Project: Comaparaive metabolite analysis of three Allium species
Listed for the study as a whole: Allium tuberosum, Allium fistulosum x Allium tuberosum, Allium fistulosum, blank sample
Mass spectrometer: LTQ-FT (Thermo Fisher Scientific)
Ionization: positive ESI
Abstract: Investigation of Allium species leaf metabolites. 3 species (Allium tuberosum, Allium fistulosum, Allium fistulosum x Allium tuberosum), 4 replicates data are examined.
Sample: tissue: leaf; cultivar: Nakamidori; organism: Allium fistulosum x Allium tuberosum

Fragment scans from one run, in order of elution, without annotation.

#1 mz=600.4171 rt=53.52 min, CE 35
507.348: 100; 581.354: 47; 508.370: 29; 221.157: 25; 582.367: 21; 441.374: 9; 377.336: 8; 563.373: 7; 391.292: 7; 299.195: 6; 281.194: 6; 419.315: 6; 489.367: 6; 207.207: 5

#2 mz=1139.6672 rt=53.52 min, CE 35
1081.615: 100; 1121.634: 34; 1082.639: 9; 1122.621: 4

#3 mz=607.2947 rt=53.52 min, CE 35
547.322: 100; 548.324: 29; 395.243: 9; 575.244: 6

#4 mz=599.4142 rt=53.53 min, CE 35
507.302: 100; 581.485: 36; 221.121: 29; 563.361: 11; 391.335: 8; 299.272: 7; 441.302: 7; 419.386: 6; 365.375: 6; 281.268: 6; 489.414: 6; 233.273: 6; 377.314: 6; 364.289: 6

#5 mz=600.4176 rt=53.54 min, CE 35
507.327: 100; 581.377: 57; 508.364: 34; 221.112: 25; 582.465: 23; 391.320: 9; 233.188: 9; 377.308: 9; 441.340: 8; 299.216: 8; 563.368: 8; 281.084: 7; 207.194: 7; 419.274: 7

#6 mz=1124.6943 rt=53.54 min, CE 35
1066.620: 100; 1065.658: 49; 1106.649: 25; 1105.631: 9; 995.577: 7; 1067.716: 7

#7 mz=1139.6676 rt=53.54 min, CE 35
1081.610: 100; 1121.597: 33; 1082.718: 8

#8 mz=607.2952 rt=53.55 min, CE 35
547.260: 100; 548.363: 29; 395.205: 10; 575.322: 6

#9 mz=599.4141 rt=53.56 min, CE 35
507.357: 100; 581.455: 35; 221.223: 18; 299.103: 7; 391.384: 7; 441.390: 6; 281.242: 5; 563.408: 5; 415.293: 5; 377.308: 5; 209.266: 5; 207.206: 4

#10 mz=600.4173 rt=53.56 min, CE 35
507.310: 100; 581.378: 46; 508.323: 32; 221.166: 23; 582.543: 16; 563.413: 10; 441.289: 9; 377.307: 8; 391.298: 8; 299.201: 6; 365.356: 6; 419.179: 6; 281.200: 6; 209.143: 6

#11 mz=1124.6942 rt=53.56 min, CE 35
1066.646: 100; 1065.640: 56; 1106.600: 28; 1105.575: 12; 995.602: 7; 1067.713: 6; 994.572: 5; 1038.750: 4

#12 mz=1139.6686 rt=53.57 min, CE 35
1081.559: 100; 1121.596: 36; 1082.568: 11; 1010.560: 5; 1122.612: 5

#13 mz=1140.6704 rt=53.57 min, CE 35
1082.575: 100; 1081.606: 93; 1122.633: 40; 1121.602: 32; 1083.584: 6; 1054.548: 4; 1010.613: 4

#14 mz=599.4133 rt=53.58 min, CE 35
507.304: 100; 581.451: 26; 221.214: 20; 441.325: 7; 391.223: 7; 563.477: 6; 299.231: 5; 377.273: 5; 415.339: 5; 209.146: 5; 281.294: 5; 489.469: 4; 237.213: 4; 364.307: 4

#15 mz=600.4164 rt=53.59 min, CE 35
507.325: 100; 581.412: 41; 508.392: 26; 221.116: 17; 582.462: 16; 563.448: 10; 441.453: 7; 377.337: 7; 209.237: 6; 364.239: 6; 391.242: 6; 299.295: 5; 281.322: 5; 359.387: 4

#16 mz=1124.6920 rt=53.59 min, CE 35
1066.650: 100; 1065.632: 62; 1106.647: 24; 1105.602: 13; 994.660: 6; 1067.641: 6; 995.643: 5

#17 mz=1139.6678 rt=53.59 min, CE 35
1081.573: 100; 1121.584: 38; 1082.594: 9; 1010.599: 4

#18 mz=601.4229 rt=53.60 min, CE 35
508.327: 100; 582.402: 84; 509.423: 25; 507.337: 23; 583.396: 18; 221.159: 17; 564.369: 9; 222.151: 9; 378.348: 8; 494.322: 7; 365.300: 7; 392.304: 6; 442.366: 6; 360.397: 5

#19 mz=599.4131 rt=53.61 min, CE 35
507.296: 100; 581.392: 31; 221.130: 19; 441.270: 8; 281.333: 6; 489.274: 5; 209.183: 5; 391.389: 5; 207.133: 5; 247.127: 5; 299.231: 5; 233.269: 4; 563.423: 4

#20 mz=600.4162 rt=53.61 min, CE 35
507.328: 100; 581.351: 45; 508.352: 33; 221.143: 20; 582.416: 17; 563.356: 9; 441.361: 7; 377.305: 7; 233.257: 6; 391.266: 6; 364.259: 6; 207.239: 5; 209.252: 5; 281.210: 5

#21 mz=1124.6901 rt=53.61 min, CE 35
1066.595: 100; 1065.623: 61; 1106.635: 28; 1105.636: 14; 995.559: 7; 1067.627: 5; 994.549: 4

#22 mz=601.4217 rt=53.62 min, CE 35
508.322: 100; 582.386: 79; 509.404: 28; 507.348: 20; 583.440: 17; 221.061: 16; 564.326: 12; 222.172: 10; 392.379: 7; 378.253: 7; 366.282: 7; 365.228: 6; 299.291: 6; 494.396: 6

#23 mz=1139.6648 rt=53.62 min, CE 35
1081.546: 100; 1121.579: 37; 1082.700: 7; 1010.499: 4

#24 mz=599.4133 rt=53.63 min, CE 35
507.415: 100; 581.411: 25; 221.138: 17; 281.214: 6; 489.356: 5; 209.108: 5; 441.271: 5; 391.222: 5; 563.436: 4

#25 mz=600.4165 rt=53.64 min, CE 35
507.333: 100; 581.375: 54; 508.312: 49; 582.429: 21; 221.149: 20; 563.317: 10; 207.213: 9; 377.110: 8; 233.251: 7; 391.344: 7; 299.339: 7; 209.178: 6; 281.142: 6; 365.291: 6

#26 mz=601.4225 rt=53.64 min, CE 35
508.390: 100; 582.420: 75; 509.421: 35; 507.525: 23; 583.438: 22; 221.176: 16; 564.344: 12; 222.140: 11; 442.289: 7; 366.269: 6; 490.379: 6; 378.318: 5; 392.185: 5; 391.206: 5

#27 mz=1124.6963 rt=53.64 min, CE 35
1066.638: 100; 1065.729: 44; 1106.677: 29; 995.605: 9; 1105.746: 8; 1067.599: 7; 1038.604: 5

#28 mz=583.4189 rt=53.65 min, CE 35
491.366: 100; 565.516: 99; 221.204: 38; 375.333: 24; 564.885: 23; 547.460: 19; 403.284: 12; 283.192: 12; 301.179: 12; 209.176: 12; 425.501: 11; 490.697: 10; 509.482: 10; 235.193: 10

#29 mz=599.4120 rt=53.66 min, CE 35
507.287: 100; 581.482: 24; 221.174: 16; 441.356: 7; 563.486: 6; 377.188: 6; 281.273: 5; 489.417: 5; 209.139: 4; 273.213: 4; 233.167: 4

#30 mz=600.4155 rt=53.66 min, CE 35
507.338: 100; 581.382: 59; 508.412: 48; 582.460: 24; 221.146: 20; 563.386: 13; 377.320: 9; 441.259: 8; 281.156: 8; 391.055: 6; 207.096: 6; 419.322: 5; 365.200: 5; 489.421: 5

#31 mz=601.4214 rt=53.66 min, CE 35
508.320: 100; 582.414: 79; 509.275: 38; 583.474: 27; 507.295: 24; 221.206: 15; 564.425: 13; 222.171: 10; 442.336: 9; 392.371: 8; 378.195: 7; 282.184: 6; 360.335: 6; 209.175: 6

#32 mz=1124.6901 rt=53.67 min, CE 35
1066.668: 100; 1065.698: 67; 1106.706: 25; 1105.683: 14; 995.641: 7; 1067.581: 6; 994.599: 5; 1096.666: 4

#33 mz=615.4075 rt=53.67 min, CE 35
523.397: 100; 597.317: 38; 286.289: 34; 221.227: 22; 389.365: 9; 579.406: 8; 377.258: 8; 297.199: 8; 459.367: 7; 233.267: 6; 505.361: 6; 441.385: 6; 261.225: 6; 237.207: 6

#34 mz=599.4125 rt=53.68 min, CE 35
507.389: 100; 581.465: 31; 221.191: 14; 563.444: 8; 441.230: 7; 299.192: 5; 281.298: 5; 489.375: 5; 233.194: 5; 391.407: 5; 415.391: 4; 493.253: 4

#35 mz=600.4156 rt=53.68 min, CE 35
507.288: 100; 508.303: 45; 581.382: 45; 582.465: 21; 221.158: 20; 377.187: 10; 209.205: 8; 441.354: 8; 563.443: 8; 281.213: 6; 299.259: 6; 207.250: 5; 233.183: 5; 564.376: 5

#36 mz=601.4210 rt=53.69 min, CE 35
508.360: 100; 582.406: 91; 509.395: 43; 583.439: 22; 507.283: 20; 221.111: 16; 564.367: 13; 222.127: 9; 378.388: 9; 442.320: 9; 392.370: 7; 209.240: 6; 365.334: 6; 223.112: 5

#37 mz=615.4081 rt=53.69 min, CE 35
523.350: 100; 597.348: 47; 286.235: 34; 221.089: 19; 377.259: 10; 579.289: 10; 287.300: 8; 233.149: 8; 285.261: 7; 505.393: 7; 312.181: 6; 459.363: 6; 225.174: 6; 441.383: 6

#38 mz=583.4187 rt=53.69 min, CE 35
565.524: 100; 491.502: 79; 221.046: 31; 564.920: 31; 375.276: 23; 490.840: 18; 547.422: 17; 425.375: 14; 247.141: 11; 209.141: 11; 357.314: 10; 283.236: 10; 403.456: 10; 509.384: 10

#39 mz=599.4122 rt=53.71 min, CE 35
507.278: 100; 581.391: 30; 221.116: 18; 281.219: 6; 299.254: 5; 489.470: 5; 364.372: 5; 493.418: 5; 563.370: 5; 441.268: 5; 209.238: 5; 391.319: 4

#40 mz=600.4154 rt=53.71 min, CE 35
507.285: 100; 581.398: 51; 508.334: 42; 221.145: 23; 582.456: 17; 377.337: 8; 391.283: 8; 563.358: 8; 441.418: 6; 281.173: 6; 364.321: 5; 415.335: 5; 564.423: 5; 489.439: 5

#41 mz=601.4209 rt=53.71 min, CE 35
508.325: 100; 582.359: 76; 509.319: 33; 507.418: 21; 583.340: 19; 221.162: 13; 564.202: 11; 222.155: 9; 442.357: 8; 391.484: 6; 364.296: 6; 209.076: 6; 392.437: 6; 300.232: 5

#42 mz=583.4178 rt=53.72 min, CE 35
565.378: 100; 491.352: 64; 375.394: 12; 547.423: 11; 207.125: 9; 509.417: 9; 503.390: 8; 357.108: 8; 247.244: 8; 283.277: 8; 403.382: 6; 379.294: 6; 313.159: 6; 209.137: 6

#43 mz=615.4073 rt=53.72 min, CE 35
523.301: 100; 597.397: 47; 286.199: 31; 221.167: 22; 389.329: 11; 377.259: 9; 579.459: 9; 505.310: 8; 233.221: 7; 441.401: 7; 209.210: 7; 299.322: 7; 287.219: 6; 273.218: 6

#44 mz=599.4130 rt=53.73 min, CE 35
507.344: 100; 581.365: 30; 221.211: 17; 281.308: 8; 441.273: 6; 364.215: 5; 391.279: 5; 489.314: 5; 563.412: 5; 209.132: 5; 207.229: 5; 247.113: 4

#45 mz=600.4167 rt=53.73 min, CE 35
507.338: 100; 581.442: 57; 508.353: 43; 221.151: 22; 582.397: 22; 563.403: 10; 365.303: 9; 281.166: 8; 377.169: 8; 441.303: 7; 391.234: 7; 209.151: 6; 364.278: 6; 359.306: 6

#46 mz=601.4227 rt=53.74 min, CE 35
508.342: 100; 582.396: 75; 509.330: 39; 583.449: 25; 507.426: 19; 222.190: 12; 221.121: 12; 564.368: 12; 378.220: 8; 392.327: 7; 442.332: 6; 365.321: 6; 441.105: 5; 366.423: 5

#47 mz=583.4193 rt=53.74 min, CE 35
565.410: 100; 491.486: 72; 221.101: 33; 375.288: 25; 490.860: 20; 547.504: 17; 425.278: 11; 209.205: 10; 385.252: 9; 207.262: 9; 403.307: 9; 275.223: 8; 527.417: 8; 301.250: 8

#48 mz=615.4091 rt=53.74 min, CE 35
523.354: 100; 597.399: 38; 286.150: 27; 221.249: 20; 377.236: 10; 312.375: 8; 285.180: 8; 389.332: 8; 233.071: 8; 579.427: 7; 209.220: 6; 505.391: 6; 223.102: 6; 459.285: 5

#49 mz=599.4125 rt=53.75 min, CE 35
507.337: 100; 581.436: 32; 221.109: 19; 377.324: 8; 281.257: 7; 441.310: 6; 563.273: 6; 299.193: 5; 391.327: 5; 489.367: 5; 364.348: 5; 233.058: 5

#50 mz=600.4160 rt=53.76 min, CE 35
507.272: 100; 581.395: 55; 508.393: 37; 221.127: 23; 582.472: 22; 563.457: 10; 441.359: 9; 377.305: 9; 391.341: 7; 237.172: 7; 299.196: 7; 209.096: 7; 281.248: 6; 365.312: 6

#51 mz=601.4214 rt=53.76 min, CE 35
508.335: 100; 582.343: 85; 509.380: 48; 507.542: 30; 583.408: 20; 221.115: 16; 564.303: 11; 222.181: 10; 365.273: 8; 378.240: 7; 442.442: 7; 366.265: 7; 526.413: 7; 565.380: 6

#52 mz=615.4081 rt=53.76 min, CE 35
523.339: 100; 597.312: 43; 286.187: 29; 221.213: 14; 505.292: 9; 579.321: 9; 389.371: 8; 297.312: 8; 377.368: 7; 233.223: 7; 209.241: 7; 459.391: 7; 441.418: 6; 285.166: 6

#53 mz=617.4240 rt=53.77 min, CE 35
524.331: 100; 599.401: 77; 598.404: 68; 286.260: 34; 221.193: 31; 523.312: 31; 287.257: 27; 525.442: 26; 580.391: 12; 391.321: 11; 225.250: 11; 559.388: 11; 378.299: 10; 273.214: 10

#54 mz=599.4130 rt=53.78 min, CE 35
507.369: 100; 581.374: 32; 221.207: 19; 563.378: 6; 391.271: 5; 299.256: 5; 441.440: 5; 281.159: 5; 377.286: 5; 364.313: 5; 415.202: 5; 387.316: 4

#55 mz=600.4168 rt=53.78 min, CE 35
507.314: 100; 581.368: 55; 508.427: 41; 221.176: 27; 582.361: 24; 391.235: 10; 281.161: 8; 563.368: 8; 299.279: 8; 209.206: 7; 233.136: 7; 365.374: 6; 441.200: 6; 377.269: 6

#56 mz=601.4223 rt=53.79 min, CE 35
508.341: 100; 582.435: 87; 509.392: 44; 507.454: 32; 583.504: 23; 221.161: 21; 222.228: 14; 564.479: 12; 378.269: 10; 392.349: 9; 391.683: 8; 420.370: 7; 442.379: 7; 300.264: 7

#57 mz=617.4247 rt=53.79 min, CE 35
598.501: 100; 599.429: 99; 525.319: 80; 524.336: 73; 286.267: 45; 287.276: 36; 523.681: 34; 559.342: 26; 221.255: 24; 581.569: 17; 391.254: 14; 271.282: 13; 215.227: 11; 510.421: 11

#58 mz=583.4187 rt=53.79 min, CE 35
565.282: 100; 491.419: 73; 221.115: 27; 375.349: 16; 547.339: 14; 490.787: 11; 209.221: 11; 509.472: 10; 287.218: 8; 403.340: 8; 233.221: 8; 357.227: 8; 425.327: 8; 385.388: 7

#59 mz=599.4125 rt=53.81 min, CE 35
507.357: 100; 581.414: 35; 221.150: 18; 441.380: 9; 391.342: 8; 281.132: 6; 209.232: 6; 563.444: 6; 299.227: 6; 419.319: 5; 207.222: 5; 377.276: 4; 415.411: 4; 493.425: 4

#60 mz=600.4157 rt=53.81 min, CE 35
507.325: 100; 581.384: 51; 508.332: 32; 221.120: 32; 582.457: 20; 563.426: 10; 391.336: 10; 377.276: 9; 209.205: 7; 299.174: 7; 419.354: 7; 281.264: 7; 365.346: 6; 493.301: 6

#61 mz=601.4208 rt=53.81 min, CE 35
508.381: 100; 582.396: 83; 509.349: 37; 583.473: 29; 507.596: 19; 221.051: 19; 222.207: 13; 564.409: 10; 392.393: 9; 420.318: 7; 209.070: 7; 442.427: 7; 366.321: 7; 207.265: 6

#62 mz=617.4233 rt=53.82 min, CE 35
524.354: 100; 599.330: 94; 598.376: 92; 221.221: 49; 525.397: 41; 523.386: 38; 287.226: 28; 286.238: 24; 222.254: 14; 379.310: 14; 391.346: 13; 581.541: 13; 580.420: 13; 537.315: 13

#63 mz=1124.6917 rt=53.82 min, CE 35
1066.635: 100; 1065.606: 42; 1106.680: 24; 1105.625: 9; 995.566: 7; 1067.695: 5; 994.521: 4

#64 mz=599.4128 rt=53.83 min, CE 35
507.288: 100; 581.359: 43; 221.194: 34; 391.196: 12; 209.266: 9; 563.483: 9; 419.458: 8; 441.362: 7; 387.296: 7; 493.333: 7; 431.285: 6; 197.155: 6; 415.368: 6; 261.214: 6

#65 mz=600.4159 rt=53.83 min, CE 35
507.323: 100; 581.378: 50; 508.352: 38; 221.108: 33; 582.388: 22; 419.404: 9; 299.294: 8; 365.343: 8; 441.409: 8; 391.463: 8; 377.340: 7; 431.345: 7; 281.258: 7; 563.381: 7

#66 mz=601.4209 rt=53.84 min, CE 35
508.325: 100; 582.388: 88; 221.157: 23; 583.485: 20; 507.314: 18; 509.305: 17; 222.200: 16; 420.382: 13; 564.387: 12; 392.335: 10; 442.407: 8; 365.232: 7; 209.176: 7; 299.106: 7

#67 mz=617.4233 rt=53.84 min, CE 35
599.368: 100; 525.416: 38; 524.385: 34; 598.396: 33; 221.225: 27; 287.179: 21; 559.320: 20; 581.417: 17; 286.227: 17; 391.203: 13; 523.337: 10; 285.000: 8; 537.403: 8; 361.378: 8

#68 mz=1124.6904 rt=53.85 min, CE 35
1066.616: 100; 1065.625: 57; 1106.638: 27; 1105.631: 14; 1067.665: 9; 995.630: 7; 994.587: 5; 1096.730: 5

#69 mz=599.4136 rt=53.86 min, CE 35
507.285: 100; 581.473: 41; 221.088: 29; 391.330: 12; 299.296: 10; 441.393: 7; 419.393: 7; 387.378: 6; 563.434: 6; 415.418: 6; 365.340: 6; 207.203: 5; 261.231: 5; 249.105: 5

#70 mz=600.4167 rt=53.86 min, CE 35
507.284: 100; 581.373: 56; 221.165: 37; 508.367: 27; 582.477: 21; 419.335: 13; 391.419: 12; 441.353: 10; 247.131: 9; 207.227: 9; 563.435: 9; 377.297: 9; 543.413: 9; 365.281: 8

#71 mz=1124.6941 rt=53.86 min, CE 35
1066.610: 100; 1065.619: 70; 1106.674: 26; 1105.671: 16; 1067.607: 7; 994.670: 7; 995.649: 6; 1038.665: 4; 1096.670: 4

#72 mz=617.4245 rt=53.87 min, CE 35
599.471: 100; 524.313: 44; 598.431: 42; 525.438: 28; 221.182: 23; 559.542: 21; 287.235: 15; 286.327: 14; 206.975: 13; 581.370: 13; 558.568: 12; 580.671: 10; 431.321: 9; 523.349: 8

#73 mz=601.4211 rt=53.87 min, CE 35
508.334: 100; 582.334: 94; 221.110: 27; 583.444: 24; 222.265: 20; 507.352: 20; 420.362: 17; 509.404: 14; 392.407: 13; 564.379: 12; 378.232: 11; 442.353: 10; 544.418: 9; 209.166: 9

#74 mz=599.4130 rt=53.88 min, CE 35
507.348: 100; 581.403: 46; 221.211: 41; 391.226: 17; 299.276: 14; 419.183: 11; 387.352: 11; 563.285: 11; 431.217: 10; 233.198: 10; 223.193: 9; 235.168: 8; 365.244: 7; 377.353: 7

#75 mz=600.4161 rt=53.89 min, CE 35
507.339: 100; 581.323: 73; 508.389: 45; 221.116: 45; 582.424: 31; 419.256: 22; 391.308: 19; 299.097: 14; 365.289: 14; 441.316: 13; 431.281: 12; 377.286: 12; 563.387: 12; 209.222: 12

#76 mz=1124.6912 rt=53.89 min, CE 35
1066.594: 100; 1065.565: 37; 1106.663: 24; 1105.711: 9; 1067.703: 8; 995.593: 7

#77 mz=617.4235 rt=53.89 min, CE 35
599.457: 100; 524.373: 47; 598.383: 41; 525.410: 31; 221.093: 18; 559.366: 17; 543.191: 17; 286.055: 14; 523.338: 13; 581.531: 12; 287.230: 11; 431.272: 11; 391.413: 8; 405.295: 7

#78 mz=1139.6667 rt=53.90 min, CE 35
1081.621: 100; 1121.605: 36; 1082.706: 7

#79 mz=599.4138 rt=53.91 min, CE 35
507.385: 100; 581.352: 57; 221.113: 47; 419.274: 18; 387.287: 13; 391.409: 13; 431.406: 12; 543.369: 12; 209.183: 12; 563.395: 11; 299.195: 10; 377.234: 10; 203.215: 8; 207.235: 8

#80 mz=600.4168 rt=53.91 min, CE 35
507.329: 100; 581.427: 67; 221.176: 50; 582.465: 30; 508.413: 24; 391.346: 22; 419.297: 18; 299.174: 16; 431.294: 15; 563.432: 11; 543.405: 11; 287.223: 10; 223.270: 9; 207.226: 9

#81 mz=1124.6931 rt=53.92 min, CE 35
1066.633: 100; 1065.638: 46; 1106.643: 26; 1105.667: 10; 995.607: 7; 1067.584: 7; 994.630: 4

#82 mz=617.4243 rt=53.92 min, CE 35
599.415: 100; 598.435: 38; 525.505: 29; 524.402: 26; 221.053: 15; 559.362: 14; 391.257: 14; 543.513: 12; 287.285: 9; 431.469: 7; 429.208: 6; 405.183: 6; 415.445: 6; 339.037: 6

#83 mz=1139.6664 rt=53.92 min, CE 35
1081.582: 100; 1121.630: 38; 1082.665: 11

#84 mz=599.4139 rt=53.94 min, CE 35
507.378: 100; 221.226: 70; 581.394: 56; 391.249: 25; 431.308: 19; 299.317: 18; 387.321: 16; 419.255: 14; 543.421: 14; 365.362: 13; 275.195: 11; 563.424: 11; 209.223: 11; 441.412: 11

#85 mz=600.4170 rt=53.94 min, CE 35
507.328: 100; 581.386: 78; 221.116: 66; 582.378: 33; 391.279: 29; 508.432: 29; 419.384: 18; 431.211: 15; 209.135: 14; 563.417: 14; 387.186: 12; 207.159: 12; 299.297: 12; 365.249: 12

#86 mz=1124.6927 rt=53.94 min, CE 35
1066.624: 100; 1065.773: 46; 1106.720: 27; 1105.859: 10; 1067.622: 9; 995.620: 6; 1038.715: 4

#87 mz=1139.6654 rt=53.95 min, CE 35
1081.628: 100; 1121.578: 38; 1082.735: 7

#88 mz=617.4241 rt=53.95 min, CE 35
599.470: 100; 598.408: 46; 524.465: 37; 525.484: 25; 559.386: 25; 543.392: 18; 523.510: 15; 221.223: 15; 287.200: 12; 431.431: 11; 507.343: 9; 558.710: 9; 286.290: 9; 581.330: 9

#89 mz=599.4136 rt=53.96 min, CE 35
507.328: 100; 221.117: 55; 581.410: 53; 391.358: 19; 419.403: 15; 223.071: 12; 387.307: 12; 563.360: 12; 431.407: 12; 299.229: 11; 365.211: 10; 209.256: 10; 287.337: 8; 247.303: 8

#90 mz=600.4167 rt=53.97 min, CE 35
507.262: 100; 581.381: 70; 221.121: 56; 582.489: 35; 508.282: 35; 419.328: 22; 299.204: 19; 391.386: 17; 209.190: 16; 543.243: 15; 431.212: 14; 563.438: 13; 387.423: 11; 377.255: 11

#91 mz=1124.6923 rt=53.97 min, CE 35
1066.663: 100; 1065.690: 66; 1106.675: 26; 1105.614: 12; 995.628: 8; 1067.594: 8; 994.605: 6; 1096.738: 4
